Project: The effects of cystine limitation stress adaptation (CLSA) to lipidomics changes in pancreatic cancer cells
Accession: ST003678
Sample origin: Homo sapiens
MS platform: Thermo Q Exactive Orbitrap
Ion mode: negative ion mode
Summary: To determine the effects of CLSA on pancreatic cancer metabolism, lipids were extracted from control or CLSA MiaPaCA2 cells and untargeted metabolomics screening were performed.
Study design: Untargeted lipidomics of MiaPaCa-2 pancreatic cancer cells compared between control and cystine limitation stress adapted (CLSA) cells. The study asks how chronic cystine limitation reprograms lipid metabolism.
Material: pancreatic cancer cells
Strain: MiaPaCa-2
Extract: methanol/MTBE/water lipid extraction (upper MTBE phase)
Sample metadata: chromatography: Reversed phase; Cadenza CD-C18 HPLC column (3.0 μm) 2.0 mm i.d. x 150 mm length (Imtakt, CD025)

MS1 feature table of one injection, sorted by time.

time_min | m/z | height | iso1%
26.88 | 271.1916 | 5.3e4 | -
26.88 | 174.0861 | 5.0e4 | -
26.88 | 349.0302 | 4.9e4 | -
26.88 | 407.1565 | 4.8e4 | -
26.92 | 970.7548 | 3.2e5 | -
26.92 | 706.6761 | 2.5e5 | 59
26.92 | 469.0300 | 1.1e5 | -
26.92 | 163.0523 | 9.2e4 | -
26.92 | 433.2087 | 7.5e4 | -
26.92 | 401.0060 | 7.2e4 | -
26.92 | 519.2450 | 7.0e4 | -
26.92 | 385.0114 | 6.5e4 | -
26.92 | 301.0933 | 6.4e4 | -
26.92 | 321.1559 | 6.3e4 | -
26.92 | 565.0499 | 5.9e4 | -
26.92 | 285.2073 | 5.3e4 | -
26.98 | 876.7129 | 5.8e5 | 49
26.98 | 814.6745 | 3.5e5 | -
26.98 | 259.9362 | 2.1e5 | -
26.98 | 151.0886 | 8.8e4 | -
26.98 | 367.0208 | 7.8e4 | -
26.98 | 315.1090 | 7.7e4 | -
26.98 | 694.9611 | 7.5e4 | -
26.98 | 271.0824 | 7.1e4 | -
26.98 | 449.0238 | 7.0e4 | -
26.98 | 373.1873 | 6.6e4 | -
26.98 | 447.0279 | 6.3e4 | -
26.98 | 345.1195 | 6.2e4 | -
26.98 | 257.1761 | 5.9e4 | -
26.98 | 473.0054 | 5.7e4 | -
26.98 | 189.9324 | 5.7e4 | -
26.98 | 153.1043 | 5.2e4 | -
26.98 | 481.0307 | 5.0e4 | -
27.03 | 1011.8177 | 3.4e5 | 71
27.03 | 744.9573 | 8.2e4 | -
27.03 | 243.1968 | 7.2e4 | -
27.03 | 269.1031 | 4.8e4 | -
27.11 | 985.8034 | 2.7e5 | -
27.11 | 619.6428 | 1.2e5 | 45
27.11 | 1357.9172 | 1.1e5 | 95
27.11 | 285.1346 | 6.7e4 | -
27.11 | 617.6271 | 5.3e4 | -
27.15 | 1383.9320 | 2.8e5 | -
27.15 | 178.9786 | 6.9e4 | -
27.15 | 665.6477 | 5.8e4 | -
27.15 | 199.1347 | 5.5e4 | -
27.15 | 579.0288 | 5.0e4 | -
27.15 | 497.0244 | 4.9e4 | -
27.15 | 356.9995 | 4.9e4 | -
27.20 | 544.9665 | 9.2e4 | -
27.20 | 431.0333 | 7.1e4 | -
27.20 | 245.0669 | 6.8e4 | -
27.20 | 353.0246 | 6.4e4 | -
27.20 | 313.1296 | 6.0e4 | -
27.20 | 146.9396 | 6.0e4 | -
27.20 | 336.9931 | 5.9e4 | -
27.20 | 141.0568 | 5.7e4 | -
27.26 | 944.9490 | 1.4e5 | -
27.26 | 389.0059 | 6.7e4 | -
27.30 | 698.4753 | 4.7e5 | 82
27.30 | 1345.9177 | 4.3e5 | 109
27.30 | 694.6762 | 1.1e5 | -
27.30 | 238.9790 | 8.3e4 | -
27.30 | 794.9559 | 7.4e4 | -
27.30 | 183.1034 | 6.6e4 | -
27.30 | 537.0174 | 6.3e4 | -
27.30 | 505.0109 | 6.3e4 | -
27.30 | 569.0251 | 6.2e4 | -
27.34 | 711.4830 | 5.9e5 | 112
27.34 | 633.6581 | 5.3e4 | -
27.34 | 172.0706 | 5.0e4 | -
27.39 | 283.2645 | 5.6e4 | -
27.43 | 724.4904 | 4.5e5 | 87
27.43 | 394.9766 | 1.5e5 | -
27.43 | 737.4983 | 9.6e4 | -
27.43 | 186.0861 | 5.5e4 | -
27.43 | 445.0320 | 5.2e4 | -
27.47 | 1385.9476 | 4.3e5 | 81
27.47 | 1360.9367 | 1.5e5 | -
27.47 | 724.6859 | 8.7e4 | -
27.47 | 440.9989 | 6.0e4 | -
27.47 | 168.9901 | 5.6e4 | -
27.47 | 768.7148 | 5.6e4 | -
27.47 | 431.0164 | 5.3e4 | -
27.47 | 220.9885 | 5.3e4 | -
27.47 | 173.0100 | 5.0e4 | -
27.51 | 248.9608 | 2.1e5 | -
27.51 | 285.0008 | 6.2e4 | -
27.51 | 225.0773 | 5.1e4 | -
27.54 | 708.6925 | 1.3e5 | -
27.54 | 1039.8485 | 7.2e4 | -
27.54 | 288.9755 | 5.3e4 | -
27.54 | 583.0408 | 4.8e4 | -
27.58 | 250.1452 | 9.1e4 | -
27.58 | 188.9825 | 6.9e4 | -
27.62 | 699.4831 | 5.1e5 | 84
27.62 | 1013.8333 | 3.8e5 | 61
27.62 | 568.9587 | 6.6e4 | -
27.65 | 686.4752 | 1.1e5 | 47
27.65 | 661.6889 | 9.6e4 | 52
